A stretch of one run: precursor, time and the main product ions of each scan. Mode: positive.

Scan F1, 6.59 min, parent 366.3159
- DOMINANT, above 70% of base peak: 366.3140
- MINOR, 10-30%: 183.1131
- TRACE, below 10%: 164.9931 213.1681 225.1673 245.0235 256.9279 264.9391 284.2445 284.2928 297.0987

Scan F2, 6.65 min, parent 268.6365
- DOMINANT, above 70% of base peak: 228.9769
- MAJOR, 30-70%: 207.1688 211.1408 213.9570
- MINOR, 10-30%: 168.9980 192.9622 195.9817 201.1597 221.0314 229.1230 230.1383 230.9880 235.1086

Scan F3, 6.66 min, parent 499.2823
- DOMINANT, above 70% of base peak: 459.2490
- MINOR, 10-30%: 339.2894 441.2334
- TRACE, below 10%: 460.2507 475.2126 476.2112

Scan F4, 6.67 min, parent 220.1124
- DOMINANT, above 70% of base peak: 220.1102
- MAJOR, 30-70%: 205.0899
- MINOR, 10-30%: 182.9764 202.0804 203.0821 206.0910
- TRACE, below 10%: 168.0009 178.0855 179.9865 188.0560 200.1348 202.1252 204.0733 204.1108 207.0291 216.0792 217.0818

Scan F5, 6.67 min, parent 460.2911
- DOMINANT, above 70% of base peak: 457.2747
- MAJOR, 30-70%: 229.1475 443.2603 458.2797
- MINOR, 10-30%: 179.1065 211.1386 212.1353 215.1263 223.0876 265.9980 314.0605 339.1786 363.9608 411.0071 445.2083 457.2077
- TRACE, below 10%: 275.0099 288.1856 303.9267 333.1092 379.1783 403.1865 444.2740 458.3568

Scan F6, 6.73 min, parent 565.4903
- DOMINANT, above 70% of base peak: 294.2401
- MINOR, 10-30%: 295.2428
- TRACE, below 10%: 272.2548 293.2063 296.2022

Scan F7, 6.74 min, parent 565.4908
- DOMINANT, above 70% of base peak: 294.2388
- MINOR, 10-30%: 244.9479 295.2421
- TRACE, below 10%: 235.1159 285.1957 293.2150 317.0311 327.1910 336.1705 398.3124 433.2164 439.1131 449.1957 475.2074 475.2612 490.8670 497.2025 537.2023 549.0443

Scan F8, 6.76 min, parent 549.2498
- DOMINANT, above 70% of base peak: 475.2131
- MINOR, 10-30%: 185.0994 250.8863 251.9967 308.9496 457.1962 475.4520 476.2121 511.0837
- TRACE, below 10%: 174.9461 176.9601 192.9601 205.1095 215.9663 239.1005 282.1750 309.1124 317.1495 321.2082 327.1885 347.1813 356.0459 358.2299 364.0998 365.1302 367.9666 388.0631 402.8306 420.1866 453.9466 455.0801 473.0312 477.2191 493.2227 507.0679 529.4825

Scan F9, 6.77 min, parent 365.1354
- DOMINANT, above 70% of base peak: 365.1344
- MINOR, 10-30%: 189.9630 210.2260 231.1740 233.0694 262.7164 286.2485 340.2227
- TRACE, below 10%: 243.0975 266.9195 284.2956 289.1774 307.2122 350.3378 363.2544

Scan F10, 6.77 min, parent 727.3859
- DOMINANT, above 70% of base peak: 727.3875
- TRACE, below 10%: 236.0748 277.0933 306.2751 339.2858 345.1597 353.2054 361.2256 363.0097 366.1407 383.1561 385.2898 388.3116 409.0660 423.2311 475.2101 475.7785 480.0580 481.3283 491.1748 511.0204 549.7890 550.8231 551.5236 563.4934 585.5127 589.5204 596.9822 600.1420 600.3510 605.0037 625.0063 648.9922 691.5257 701.0986 713.4212

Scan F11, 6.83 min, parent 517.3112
- DOMINANT, above 70% of base peak: 211.1326
- MINOR, 10-30%: 193.1226 212.1363 229.1422 230.1448
- TRACE, below 10%: 193.0898 221.0811 339.1772 357.1877 439.2694 440.2679

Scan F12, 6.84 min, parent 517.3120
- DOMINANT, above 70% of base peak: 211.1320
- MAJOR, 30-70%: 229.1464
- MINOR, 10-30%: 339.1886
- TRACE, below 10%: 175.0768 175.1127 193.0746 193.1021 212.1370 230.1510 255.0945 272.2027 287.1436 322.1777 329.2294 367.0874 397.1661 398.1666 479.2448 499.2466 515.2302

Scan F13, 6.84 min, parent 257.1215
- DOMINANT, above 70% of base peak: 170.1020 200.9864 203.1045 205.0311 218.9947 222.9863 239.0729 240.0523 241.0926
- MAJOR, 30-70%: 182.9891 185.0168 195.2273 199.0037 203.0134 203.0374 221.0369 225.0418 238.1015 241.0511 255.0694

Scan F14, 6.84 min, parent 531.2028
- DOMINANT, above 70% of base peak: 495.2234 531.2016
- MINOR, 10-30%: 267.0925 285.1019 303.1105 413.1474 496.2288
- TRACE, below 10%: 203.0880 268.1697 304.1100 401.0614 449.1992 451.2193 512.1928

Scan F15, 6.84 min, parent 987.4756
- DOMINANT, above 70% of base peak: 531.2039
- MAJOR, 30-70%: 533.2037
- MINOR, 10-30%: 532.2064
- TRACE, below 10%: 534.1995

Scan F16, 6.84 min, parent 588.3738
- DOMINANT, above 70% of base peak: 531.2056
- MAJOR, 30-70%: 495.2278 532.2053
- MINOR, 10-30%: 439.2699 479.2668 533.2006
- TRACE, below 10%: 211.1248 229.1483 267.0825 285.0998 339.1889 413.1508 477.2285 478.2088 480.2553 496.2289 530.1111 534.2099 585.2531 586.2737

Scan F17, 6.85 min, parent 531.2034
- DOMINANT, above 70% of base peak: 495.2277 531.2032
- MINOR, 10-30%: 267.0947 285.0997 303.1095 413.1454
- TRACE, below 10%: 188.9224 203.0686 250.9821 253.1350 259.9214 268.1696 269.0971 299.1565 302.0958 327.0262 333.9505 351.1479 351.2419 370.2292 383.1756 414.1622 415.1622 451.3414 452.3382 454.2910 477.2181 495.3057 496.2310 497.2281 515.2281 529.3365

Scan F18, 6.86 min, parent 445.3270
- DOMINANT, above 70% of base peak: 317.0776
- MAJOR, 30-70%: 345.0679
- MINOR, 10-30%: 171.0737 185.0206 234.9983 252.2680 278.1801 280.2598 291.0981 313.0813 335.2021 381.3131 382.3114 383.2834 409.3029 428.3169
- TRACE, below 10%: 191.9913 207.9910 209.0181 213.0794 239.2299 242.1630 248.8805 262.9951 263.0578 264.0989 306.0521 318.1637 326.2637 335.0893 336.0877 339.0011 346.0779 410.3059 427.3081 443.2878

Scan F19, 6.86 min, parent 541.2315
- DOMINANT, above 70% of base peak: 541.2325
- MINOR, 10-30%: 479.2588 480.2711 495.2229
- TRACE, below 10%: 179.1435 217.0961 246.1187 261.2192 266.1064 269.0816 281.0733 285.1035 292.9387 294.1466 303.1143 318.1883 339.2855 350.1012 384.3166 385.1822 388.1584 408.1297 413.1311 424.2690 427.2606 460.1222 467.2425 478.2308 480.1134 481.2682 482.2621 489.4000 496.2388 514.2413 515.2325 522.2437

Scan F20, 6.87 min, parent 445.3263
- DOMINANT, above 70% of base peak: 317.0765
- MAJOR, 30-70%: 319.0750
- MINOR, 10-30%: 171.0804 190.0701 191.1385 192.9630 201.1632 220.9896 226.1476 235.0009 291.1057 296.2542 308.2596 326.2813
- TRACE, below 10%: 172.0821 181.1359 182.0137 189.0880 232.9747 267.0021 272.1547 280.2719 285.1673 289.0805 294.9840 295.0765 309.8499 318.0870 318.2820 332.9340 335.1264 345.0873 353.2310 367.1927 427.3110 443.3006

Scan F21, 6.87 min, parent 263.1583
- DOMINANT, above 70% of base peak: 263.1569
- MAJOR, 30-70%: 207.0936
- MINOR, 10-30%: 208.0993
- TRACE, below 10%: 173.1200 212.2030 231.1016

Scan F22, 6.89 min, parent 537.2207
- DOMINANT, above 70% of base peak: 479.2646
- MAJOR, 30-70%: 480.2665
- MINOR, 10-30%: 268.1774 374.9152 441.0696 495.2283
- TRACE, below 10%: 184.0712 227.2056 229.0915 241.1476 267.0895 269.1048 287.1404 294.1394 336.1718 353.3443 358.0753 365.2533 372.2709 394.8590 397.9920 413.1489 420.8659 424.8068 439.2802 445.2268 452.3414 481.2299 483.2204 517.3995 525.3622 531.2066 534.2971 534.3961 535.3020 535.4257

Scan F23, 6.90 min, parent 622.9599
- DOMINANT, above 70% of base peak: 322.9738
- MINOR, 10-30%: 323.9748 324.9789
- TRACE, below 10%: 199.0952 219.1159 257.1605 312.7982 321.1765 323.0479 558.0028 564.2711 611.1625

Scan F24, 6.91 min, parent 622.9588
- DOMINANT, above 70% of base peak: 322.9766
- MINOR, 10-30%: 321.1832 323.9799
- TRACE, below 10%: 219.2219 324.9677 340.9823 416.2237 540.0036

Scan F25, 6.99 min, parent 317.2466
- DOMINANT, above 70% of base peak: 209.1104 253.1897 256.2091 301.1461
- MAJOR, 30-70%: 214.0705 225.0474 226.2542 239.1436 255.0928 273.2204 275.1521 279.2127 280.1578 280.2579 299.2013 305.1979 306.2064 310.2001
- MINOR, 10-30%: 228.0830

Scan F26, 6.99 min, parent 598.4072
- DOMINANT, above 70% of base peak: 301.1400
- MAJOR, 30-70%: 320.2560
- MINOR, 10-30%: 298.2741 302.1438 321.2582
- TRACE, below 10%: 245.0796

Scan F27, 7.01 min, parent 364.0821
- DOMINANT, above 70% of base peak: 260.0215 286.0304
- MAJOR, 30-70%: 183.0762 364.0818
- MINOR, 10-30%: 166.9940 175.1073 176.1430 178.0391 181.0635 184.0810 194.1518 197.1014 274.8282 286.8044 307.1860 335.0867
- TRACE, below 10%: 195.0738 209.0570 271.0786 316.0739 348.1381

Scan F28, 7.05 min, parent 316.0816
- DOMINANT, above 70% of base peak: 260.0180 316.0829
- MINOR, 10-30%: 166.9898 185.1312 204.9747 207.0590 210.1339 213.1587 226.2499 232.9285 238.8588 245.1537 254.2488 261.0164 262.0217 268.0819 272.0696 281.1776
- TRACE, below 10%: 228.9685 260.2418 260.2617

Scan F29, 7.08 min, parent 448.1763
- DOMINANT, above 70% of base peak: 404.1841
- MAJOR, 30-70%: 247.2018
- MINOR, 10-30%: 183.0220 199.0922 217.1347 232.9853 273.1377 275.1242 279.2090 285.1064 302.0909 326.2208 347.8593 365.1955 389.0356 403.9782 405.1818 406.1794 425.1515 429.2629
- TRACE, below 10%: 232.0306 248.9377 258.0560 262.0089 325.2830 336.0426 384.2151

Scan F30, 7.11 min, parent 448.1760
- DOMINANT, above 70% of base peak: 404.1873
- MAJOR, 30-70%: 405.1879
- MINOR, 10-30%: 232.0482 406.1868 448.1701
- TRACE, below 10%: 197.1018 206.1678 210.0550 215.1809 221.0766 241.1149 268.0570 282.1482 292.0333 298.1396 337.0851 344.2771 356.2892 359.1873 396.1786 401.0438 403.0071

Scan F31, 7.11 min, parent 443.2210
- DOMINANT, above 70% of base peak: 228.0703 382.2019
- MAJOR, 30-70%: 210.0575
- MINOR, 10-30%: 179.9951 184.0427 198.0623 284.0958 383.2074 395.0107
- TRACE, below 10%: 172.0508 192.1135 195.0996 211.0661 226.0491 226.8961 229.0699 230.0624 254.1845 264.0136 265.9687 270.1485 272.0535 273.0758 312.1258 325.1467 326.2392 330.2361 344.0463 360.1599 367.1183 367.1590 381.2973 402.2136 405.1065 413.1447 430.1548

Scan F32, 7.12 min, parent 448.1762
- DOMINANT, above 70% of base peak: 404.1863
- MINOR, 10-30%: 232.0398 405.1923 448.1803
- TRACE, below 10%: 406.1765

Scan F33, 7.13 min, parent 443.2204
- DOMINANT, above 70% of base peak: 210.0587 382.2052
- MAJOR, 30-70%: 184.0405 228.0679
- MINOR, 10-30%: 272.0559 383.2097
- TRACE, below 10%: 175.0160 180.0699 185.0423 198.0582 198.0771 211.0611 212.0671 229.0682 231.0796 254.1730 312.1206 314.1168 335.1134 340.1506 351.2682 381.1244 385.2122 387.0681 419.0227

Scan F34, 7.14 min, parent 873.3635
- DOMINANT, above 70% of base peak: 404.1865 448.1757
- MINOR, 10-30%: 405.1898 449.1783
- TRACE, below 10%: 406.1881 450.1773

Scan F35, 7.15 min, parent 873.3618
- DOMINANT, above 70% of base peak: 448.1758
- MAJOR, 30-70%: 404.1864
- MINOR, 10-30%: 449.1795
- TRACE, below 10%: 405.1863 450.1759

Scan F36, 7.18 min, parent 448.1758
- DOMINANT, above 70% of base peak: 448.1770
- MAJOR, 30-70%: 404.1867
- MINOR, 10-30%: 405.1907
- TRACE, below 10%: 232.0417 362.0698 406.1897

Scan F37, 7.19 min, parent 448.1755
- DOMINANT, above 70% of base peak: 404.1856 448.1745
- MINOR, 10-30%: 405.1878
- TRACE, below 10%: 232.0386

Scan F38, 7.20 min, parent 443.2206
- DOMINANT, above 70% of base peak: 272.0573
- MAJOR, 30-70%: 210.0587 228.0701 382.2042
- MINOR, 10-30%: 184.0474 211.0624 229.0774 273.0592 383.2034
- TRACE, below 10%: 168.0011 185.0490 193.0947 198.0552 219.1113 220.1089 245.1974 254.1765 255.1847 256.0529 274.0570 332.1594 337.0611 339.1564 384.2172 438.1690

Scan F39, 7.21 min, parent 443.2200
- DOMINANT, above 70% of base peak: 210.0576 272.0587 382.2038
- MAJOR, 30-70%: 184.0448 228.0692
- MINOR, 10-30%: 198.0557 254.1742 273.0632 383.2087
- TRACE, below 10%: 182.1068 184.0694 211.0607 212.0635 257.0679 257.1662 274.0600 292.0659 308.1289 384.2093 384.2862 385.2057

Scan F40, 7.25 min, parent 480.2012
- DOMINANT, above 70% of base peak: 404.1843
- MAJOR, 30-70%: 357.1772 382.2134
- MINOR, 10-30%: 173.1309 176.0801 198.0764 215.0703 216.2051 223.1103 224.0734 228.0624 229.0740 239.0372 274.0317 300.1491 301.1499 308.0587 313.1844 317.0570 324.9822 339.1627 343.1504 378.2312 384.1973 405.1992 423.0894 478.2794
- TRACE, below 10%: 241.1564 242.1159 315.1815 325.2402 332.1674 334.1445 341.1920 358.1761 363.2003

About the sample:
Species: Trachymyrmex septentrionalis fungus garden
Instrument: maXis
Study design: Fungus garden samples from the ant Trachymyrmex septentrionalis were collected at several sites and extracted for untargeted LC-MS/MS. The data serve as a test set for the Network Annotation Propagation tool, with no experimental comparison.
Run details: extract: dichloromethane/methanol; method: C18 reversed phase, ESI, maXis Q-TOF; material: fungus garden
Data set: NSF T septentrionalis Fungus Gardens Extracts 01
